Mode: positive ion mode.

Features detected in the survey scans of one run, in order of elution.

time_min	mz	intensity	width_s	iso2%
16.62	706.687	1.7e1	6	-
16.63	632.559	5.1e1	2	-
16.63	226.952	4.4e1	5	-
16.63	672.589	3.1e1	6	-
16.64	496.455	2.0e1	4	-
16.64	505.408	1.5e1	6	-
16.65	279.154	7.0e1	3	-
16.65	610.582	5.2e1	16	-
16.65	548.480	4.2e1	6	-
16.65	553.515	3.6e1	8	-
16.65	702.623	2.3e1	5	-
16.66	167.037	4.7e1	4	-
16.66	170.100	1.6e1	5	-
16.67	606.550	6.8e1	6	-
16.67	682.592	2.8e1	3	-
16.68	650.610	5.5e1	16	-
16.68	540.510	4.2e1	3	-
16.68	678.643	3.3e1	3	-
16.68	656.556	2.9e1	8	-
16.68	635.606	2.8e1	4	-
16.68	556.538	2.2e1	3	-
16.68	265.955	5.3e1	19	-
16.68	783.520	5.0e1	5	-
16.68	558.469	2.6e1	7	-
16.68	484.448	1.7e1	6	-
16.68	675.615	1.7e1	4	-
16.68	506.445	1.4e1	8	-
16.69	662.624	3.8e1	6	-
16.69	621.573	3.6e1	10	-
16.69	637.606	3.3e1	7	-
16.69	215.126	2.5e1	10	-
16.69	673.592	2.3e1	5	-
16.69	586.493	2.1e1	5	-
16.69	528.521	1.8e1	9	-
16.70	560.479	3.3e1	3	-
16.70	581.541	3.2e1	6	-
16.70	508.463	2.7e1	3	-
16.70	498.470	2.4e1	19	-
16.70	301.140	1.6e1	5	-
16.71	608.567	6.4e1	8	-
16.71	644.560	3.6e1	8	-
16.71	526.496	3.2e1	4	-
16.71	559.464	2.7e1	5	-
16.71	714.617	2.0e1	4	-
16.72	632.573	5.4e1	3	-
16.72	649.598	3.7e1	6	-
16.72	628.526	3.6e1	10	-
16.72	534.468	3.2e1	10	-
16.72	670.583	3.0e1	7	-
16.72	186.148	2.1e1	7	-
16.73	578.522	6.5e1	6	-
16.73	550.499	4.6e1	6	-
16.73	536.485	4.1e1	5	-
16.73	570.566	2.2e1	4	-
16.73	399.289	2.0e1	4	-
16.73	250.169	1.5e1	7	-
16.74	596.561	5.1e1	4	-
16.74	524.482	3.8e1	10	-
16.74	688.625	3.7e1	13	-
16.74	565.509	3.2e1	4	-
16.74	512.496	3.0e1	9	-
16.74	940.519	2.2e1	2	-
16.74	217.102	1.8e1	3	-
16.74	821.476	1.7e1	5	-
16.74	570.457	1.7e1	5	-
16.75	678.633	4.1e1	3	-
16.75	690.629	3.7e1	3	-
16.75	102.133	3.2e1	17	-
16.75	631.545	2.6e1	6	-
16.75	706.669	2.5e1	4	-
16.75	599.477	2.2e1	5	-
16.76	566.531	6.8e1	11	-
16.76	602.515	4.3e1	7	-
16.76	595.549	3.9e1	7	-
16.76	716.648	2.3e1	5	-
16.76	304.968	2.3e1	7	-
16.77	229.138	4.0e1	8	-
16.77	609.573	3.8e1	7	-
16.77	567.522	3.3e1	6	-
16.77	666.646	2.6e1	4	-
16.77	655.548	1.8e1	2	-
16.77	197.975	1.6e1	7	-
16.78	580.548	7.0e1	5	-
16.78	540.520	5.2e1	7	-
16.78	158.964	3.4e1	14	-
16.78	430.895	2.1e1	4	-
16.78	730.660	1.6e1	6	-
16.79	564.174	8.1e1	5	-
16.79	578.531	7.5e1	13	-
16.79	545.090	5.8e1	5	-
16.79	520.106	5.4e1	7	-
16.79	591.520	3.5e1	5	-
16.79	686.605	2.9e1	5	-
16.79	566.151	2.9e1	6	-
16.79	542.538	2.8e1	2	-
16.79	564.158	6.5e1	4	-
16.79	636.600	6.1e1	3	-
16.79	582.562	5.1e1	5	-
16.79	630.556	4.8e1	4	-
16.79	659.571	2.1e1	5	-
16.79	546.070	2.0e1	3	-
16.79	673.605	1.7e1	8	-
16.80	538.501	5.4e1	8	-
16.80	596.569	5.2e1	3	-
16.80	652.602	4.1e1	3	-
16.80	574.495	4.0e1	7	-
16.80	651.595	3.4e1	2	-
16.80	559.063	2.9e1	4	-
16.80	503.096	2.3e1	5	-
16.80	684.594	2.2e1	3	-
16.80	613.488	1.9e1	7	-
16.81	593.539	3.9e1	13	-
16.81	605.550	2.9e1	4	-
16.81	560.464	2.6e1	5	-
16.81	585.484	2.4e1	4	-
16.81	821.465	2.0e1	3	-
16.81	718.661	1.9e1	6	-
16.82	646.575	6.1e1	11	-
16.82	568.536	5.6e1	4	-
16.82	226.947	5.2e1	22	-
16.82	662.608	5.2e1	8	-
16.82	393.282	5.2e1	10	-
16.82	522.468	4.2e1	11	-
16.82	623.582	3.8e1	5	-
16.82	600.510	2.9e1	7	-
16.82	559.460	2.9e1	6	-
16.82	703.628	2.5e1	5	-
16.82	304.962	2.1e1	3	-
16.82	742.650	1.6e1	7	-
16.83	562.491	4.7e1	14	-
16.83	610.583	4.3e1	4	-
16.83	526.503	3.8e1	8	-
16.83	609.564	3.3e1	9	-
16.83	603.518	3.1e1	6	-
16.83	601.490	2.4e1	4	-
16.84	606.548	6.9e1	4	-
16.84	508.454	2.2e1	3	-
16.84	822.451	1.3e1	3	-
16.84	580.541	7.1e1	12	-
16.84	634.582	6.2e1	15	-
16.84	548.482	4.5e1	11	-
16.84	676.614	4.4e1	9	-
16.84	661.594	3.6e1	4	-
16.85	590.524	6.1e1	11	-
16.85	664.628	4.6e1	11	-
16.86	578.522	7.2e1	10	-
16.86	650.610	5.8e1	7	-
16.86	144.987	4.8e1	13	-
16.86	714.631	1.6e1	4	-
16.87	552.516	6.9e1	8	-
16.87	610.572	4.6e1	6	-
16.87	536.489	4.4e1	11	-
16.87	607.566	3.9e1	7	-
16.87	614.515	3.4e1	3	-
16.87	617.538	2.5e1	9	-
16.88	588.512	3.9e1	3	-
16.88	537.470	2.4e1	4	-
16.88	555.533	2.3e1	5	-
16.88	182.189	2.2e1	3	-
16.88	558.464	2.2e1	4	-
16.88	487.330	1.7e1	4	-
16.88	170.095	1.4e1	4	-
16.89	595.559	3.8e1	6	-
16.89	692.637	3.7e1	4	-
16.89	631.553	2.7e1	10	-
16.89	556.549	2.4e1	3	-
16.89	304.959	2.2e1	4	-
16.89	693.669	1.7e1	4	-
16.90	636.599	6.6e1	5	-
16.90	566.523	6.3e1	14	-
16.90	568.546	5.9e1	21	-
16.90	619.549	3.8e1	9	-
16.90	215.125	3.1e1	9	-
16.90	672.592	2.7e1	4	-
16.90	684.588	2.4e1	7	-
16.90	573.471	2.2e1	2	-
16.90	504.417	1.9e1	4	-
16.90	712.634	1.8e1	4	-
16.90	699.589	1.4e1	4	-
16.90	582.560	6.3e1	7	-
16.90	660.602	4.5e1	7	-
16.90	579.524	3.7e1	4	-
16.90	549.481	2.4e1	7	-
16.90	645.567	2.4e1	5	-
16.90	484.456	2.1e1	7	-
16.91	620.574	6.1e1	4	-
16.91	550.498	5.0e1	9	-
16.91	158.963	4.1e1	7	-
16.91	666.639	3.7e1	4	-
16.91	633.579	3.4e1	5	-
16.91	656.567	2.9e1	2	-
16.91	730.630	2.9e1	7	-
16.91	512.482	2.5e1	3	-
16.91	927.166	1.4e1	7	-
16.91	111.021	1.3e1	4	-
16.92	536.481	4.6e1	5	-
16.92	702.634	4.1e1	3	-
16.92	574.491	3.7e1	7	-
16.92	273.157	3.7e1	6	-
16.92	630.539	3.6e1	4	-
